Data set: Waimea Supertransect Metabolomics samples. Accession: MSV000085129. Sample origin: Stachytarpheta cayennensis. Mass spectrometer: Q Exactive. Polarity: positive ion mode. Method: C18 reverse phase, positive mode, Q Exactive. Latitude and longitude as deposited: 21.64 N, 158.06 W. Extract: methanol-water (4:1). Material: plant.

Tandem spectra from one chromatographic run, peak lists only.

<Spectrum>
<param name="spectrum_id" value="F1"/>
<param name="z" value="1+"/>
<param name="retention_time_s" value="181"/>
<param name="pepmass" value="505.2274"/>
<x>107.086 163.075 177.056 190.051 195.066 209.081 235.116 259.079 293.750 343.172 461.199 487.215 505.225</x>
<i>1 6 1 1 2 1 1 1 1 1 18 11 100</i>
</Spectrum>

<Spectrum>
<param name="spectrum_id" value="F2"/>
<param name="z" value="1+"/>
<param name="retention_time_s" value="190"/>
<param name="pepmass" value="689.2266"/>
<x>265.110 327.160 387.182 391.122 451.143 625.079 625.175 657.198 689.232</x>
<i>10 8 19 5 100 4 51 11 9</i>
</Spectrum>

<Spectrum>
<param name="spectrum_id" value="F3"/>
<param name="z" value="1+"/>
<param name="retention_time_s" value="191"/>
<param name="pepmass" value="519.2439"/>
<x>138.091 166.086 172.039 204.065 357.144 519.240</x>
<i>5 9 22 100 5 81</i>
</Spectrum>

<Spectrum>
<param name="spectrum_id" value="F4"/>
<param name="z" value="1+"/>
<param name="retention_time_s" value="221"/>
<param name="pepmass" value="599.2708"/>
<x>144.988 172.982 191.072 201.037 202.992 203.052 261.182 405.224 407.243 419.206 421.223 423.235 441.187 599.267</x>
<i>11 46 5 30 18 41 18 23 7 5 5 96 24 100</i>
</Spectrum>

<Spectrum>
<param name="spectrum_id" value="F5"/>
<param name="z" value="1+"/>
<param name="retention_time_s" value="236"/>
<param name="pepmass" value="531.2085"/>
<x>127.001 201.037 203.053 217.048 313.162 315.070 351.286 375.089 377.083 379.099 419.080 427.192 487.215 531.214</x>
<i>3 3 4 3 40 3 7 9 14 6 3 6 22 100</i>
</Spectrum>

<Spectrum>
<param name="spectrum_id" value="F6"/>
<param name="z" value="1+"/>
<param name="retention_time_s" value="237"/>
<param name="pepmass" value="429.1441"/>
<x>189.054 207.065 217.047 259.097 327.122 339.122 365.101 367.117 369.133 383.112 397.128 415.138 429.139</x>
<i>11 5 5 7 11 5 7 23 4 8 100 6 37</i>
</Spectrum>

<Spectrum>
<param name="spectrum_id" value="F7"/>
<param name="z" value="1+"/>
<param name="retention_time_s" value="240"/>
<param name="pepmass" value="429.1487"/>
<x>147.044 159.044 175.039 189.055 190.063 191.070 217.047 249.072 259.097 327.122 365.103 367.118 383.111 397.128</x>
<i>7 6 13 12 8 11 25 7 7 11 6 15 5 100</i>
</Spectrum>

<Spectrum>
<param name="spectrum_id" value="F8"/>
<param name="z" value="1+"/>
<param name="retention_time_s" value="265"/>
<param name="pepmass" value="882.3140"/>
<x>159.044 189.054 191.070 365.102 397.128 415.139</x>
<i>14 17 72 18 100 85</i>
</Spectrum>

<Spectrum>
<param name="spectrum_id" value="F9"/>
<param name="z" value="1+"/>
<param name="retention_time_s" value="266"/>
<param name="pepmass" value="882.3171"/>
<x>159.044 189.054 190.064 191.070 365.105 397.128 397.176 415.138 473.292 788.476</x>
<i>7 15 5 70 15 100 6 61 6 4</i>
</Spectrum>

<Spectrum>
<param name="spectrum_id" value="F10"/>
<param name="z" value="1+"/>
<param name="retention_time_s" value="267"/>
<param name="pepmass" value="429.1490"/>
<x>131.049 159.044 161.060 175.039 189.054 190.062 191.070 207.065 217.047 221.080 337.108 347.090 365.102 397.129</x>
<i>5 40 7 14 27 35 100 9 12 6 6 6 18 22</i>
</Spectrum>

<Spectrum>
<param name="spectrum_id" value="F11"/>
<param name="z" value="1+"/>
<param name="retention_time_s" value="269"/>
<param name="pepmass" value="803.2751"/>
<x>159.044 189.054 190.062 191.070 365.102 397.128</x>
<i>29 26 6 100 23 58</i>
</Spectrum>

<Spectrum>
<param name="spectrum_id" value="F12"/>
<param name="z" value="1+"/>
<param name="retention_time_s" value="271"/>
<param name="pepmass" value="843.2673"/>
<x>75.933 115.148 197.022 199.038 224.282 229.047 231.063 277.108 303.065 373.065 405.093 424.297 429.137 437.121</x>
<i>6 6 26 10 7 95 15 6 8 14 13 7 100 30</i>
</Spectrum>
